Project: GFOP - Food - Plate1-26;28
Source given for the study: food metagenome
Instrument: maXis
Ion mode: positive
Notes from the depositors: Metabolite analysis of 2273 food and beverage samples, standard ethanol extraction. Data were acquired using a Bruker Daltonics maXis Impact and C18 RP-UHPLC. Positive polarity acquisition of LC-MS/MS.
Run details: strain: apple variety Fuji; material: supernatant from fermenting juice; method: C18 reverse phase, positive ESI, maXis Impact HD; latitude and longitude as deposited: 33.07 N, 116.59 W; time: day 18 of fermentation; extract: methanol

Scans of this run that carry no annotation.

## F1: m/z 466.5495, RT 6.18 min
98.9754 100
110.9759 33
131.0016 47
146.9977 57
158.9970 44
161.0145 41
170.9987 65
179.0240 38
195.0229 35
197.0335 47
201.0088 45
219.0182 35
221.0341 38
237.0314 46
239.0443 60

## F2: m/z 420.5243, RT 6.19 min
98.9765 21
100.9945 7
112.9918 11
116.9863 9
131.0024 100
134.9963 8
149.0133 99
167.0234 81
219.0160 7
221.0333 13
248.9176 7
257.0515 8
265.0572 8
287.9417 8
289.9391 7
351.9636 7
373.9676 8
393.9741 20
415.9704 10

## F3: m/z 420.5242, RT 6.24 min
112.9904 11
116.9854 8
131.0018 85
149.0129 100
167.0226 63
221.0355 7
239.0430 10
291.9386 9
331.9544 11
393.9722 6
415.9744 9

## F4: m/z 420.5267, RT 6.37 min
98.9756 16
100.9910 7
112.9905 12
116.9868 11
131.0026 100
135.0006 7
149.0126 90
167.0240 56
185.0290 8
221.0379 7
223.0514 8
377.0178 11
393.9713 17
413.9702 9

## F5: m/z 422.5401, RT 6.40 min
98.9738 12
100.9898 8
110.9743 6
112.9927 10
116.9905 6
131.0012 67
149.0132 100
167.0218 38
203.0232 6
239.0457 7
289.9461 8
352.9598 6
393.9741 18
415.9776 6

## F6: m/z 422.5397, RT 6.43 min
98.9760 18
100.9929 7
112.9907 11
119.0003 7
131.0022 75
149.0127 100
153.0049 8
167.0235 75
221.0349 16
286.9317 6
297.9841 7
331.9528 8
395.9669 7
415.9651 7

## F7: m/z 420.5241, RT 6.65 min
98.9752 17
100.9923 12
112.9916 12
116.9879 9
131.0011 86
149.0131 100
167.0227 55
221.0360 11
239.0422 10
277.0638 10
297.9883 8
331.9608 7
393.9820 7
415.9726 9

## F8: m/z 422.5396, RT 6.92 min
98.9768 14
116.9850 6
131.0032 73
149.0124 100
167.0224 38
168.0210 5
221.0295 7
223.0446 8
269.9470 5
321.1497 5
331.9516 7
393.9643 7
415.9690 9

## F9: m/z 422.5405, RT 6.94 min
98.9769 8
112.9909 7
131.0008 100
149.0123 89
167.0235 50
169.0239 8
201.0095 7
221.0361 9
223.0447 10
239.0453 11
277.0573 7
289.9467 7
321.1421 10
328.0020 7
413.9815 9

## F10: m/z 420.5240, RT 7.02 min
98.9751 16
112.9899 13
131.0020 93
149.0133 100
167.0227 48
221.0347 15
223.0492 14
239.0460 16
247.9277 13
367.0268 10

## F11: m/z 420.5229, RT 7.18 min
98.9770 17
112.9908 25
116.9834 10
131.0023 89
149.0114 100
167.0233 41
191.0221 10
223.0473 17
247.9371 10
331.9558 17
393.9724 10

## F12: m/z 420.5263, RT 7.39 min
98.9784 12
131.0016 81
149.0136 100
158.9954 10
167.0221 52
221.0360 11
239.0435 12

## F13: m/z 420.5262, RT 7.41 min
98.9760 22
112.9931 21
116.9846 13
131.0029 83
149.0135 100
167.0242 51
189.0051 13
223.0420 13
239.0431 13
241.0601 13
257.0570 13

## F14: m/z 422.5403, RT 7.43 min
112.9921 14
131.0024 88
149.0135 100
167.0243 40
223.0493 25

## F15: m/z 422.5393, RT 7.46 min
98.9752 24
131.0035 57
149.0139 100
167.0240 74
223.0489 22
243.9431 12
283.0756 14
287.9409 13

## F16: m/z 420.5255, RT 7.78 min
131.0020 81
149.0128 100
167.0239 29
223.0496 25
239.0342 28
257.0553 20

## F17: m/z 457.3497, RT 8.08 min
457.2839 5
457.3515 100

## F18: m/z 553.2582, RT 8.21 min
419.1792 6
550.6313 14
551.6369 10
553.2568 100

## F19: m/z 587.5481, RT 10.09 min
146.9104 9
203.0509 5
205.0674 7
206.9357 4
236.9445 7
393.9763 4
413.9753 4
475.9802 5
557.9275 4
558.0170 36
559.0244 5
586.0444 15
587.5491 100

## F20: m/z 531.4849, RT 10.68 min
129.9874 3
184.9795 3
203.0525 10
205.0708 6
318.7936 3
334.8073 5
336.8030 9
337.8141 4
365.1033 4
381.8000 8
408.7914 4
415.8022 3
424.7993 3
426.7977 7
444.8069 4
531.4868 100

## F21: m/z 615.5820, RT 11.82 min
129.9865 2
132.9855 2
135.0043 3
179.0294 2
184.9778 2
296.9917 3
341.0200 2
346.9753 3
615.5803 100

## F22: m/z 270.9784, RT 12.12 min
120.0876 5
132.9880 9
135.0029 100
148.0844 8
205.0704 7
230.1390 20

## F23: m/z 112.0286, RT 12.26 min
56.9673 42
57.9366 77
59.9323 39
72.9371 100
87.0038 23
88.0053 47
88.9996 35
90.9468 81
92.9475 29
93.0213 62
96.0109 33
97.0103 52
98.0062 48
98.9736 20
99.9478 53
101.9480 40
102.9526 22
103.9457 26
104.9522 32
106.0167 27
108.9581 40

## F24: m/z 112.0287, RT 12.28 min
56.9658 30
57.9354 32
59.9313 23
72.9376 100
74.9377 18
82.9814 27
87.0075 20
90.9477 79
93.0211 74
97.0101 52
99.9487 31
100.9436 19
101.9481 19
106.0140 37
108.9586 36

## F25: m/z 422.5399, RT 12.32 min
58.9629 9
112.9919 13
116.9863 11
119.0023 10
131.0016 96
149.0127 100
164.9848 6
167.0238 80
168.0265 7
247.9364 8
268.9268 7
271.9296 5
271.9559 6
274.9339 6
287.9464 9
289.9436 11
292.9674 6
297.9942 6
306.9956 6
308.9396 6
309.9579 5
313.9698 6
331.9561 12
333.9481 5
351.9584 8
393.9738 9
413.9767 11
415.9736 12

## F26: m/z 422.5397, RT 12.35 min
86.9771 5
98.9756 16
100.9914 7
112.9916 9
119.0048 7
120.9789 6
131.0013 100
149.0127 99
150.0170 7
164.9841 8
167.0241 53
223.0499 6
247.9063 9
265.9149 6
274.9426 5
289.9413 8
297.9869 5
307.0030 5
308.9456 6
351.9562 8
391.9741 6
393.9750 15
413.9754 8
415.9764 12
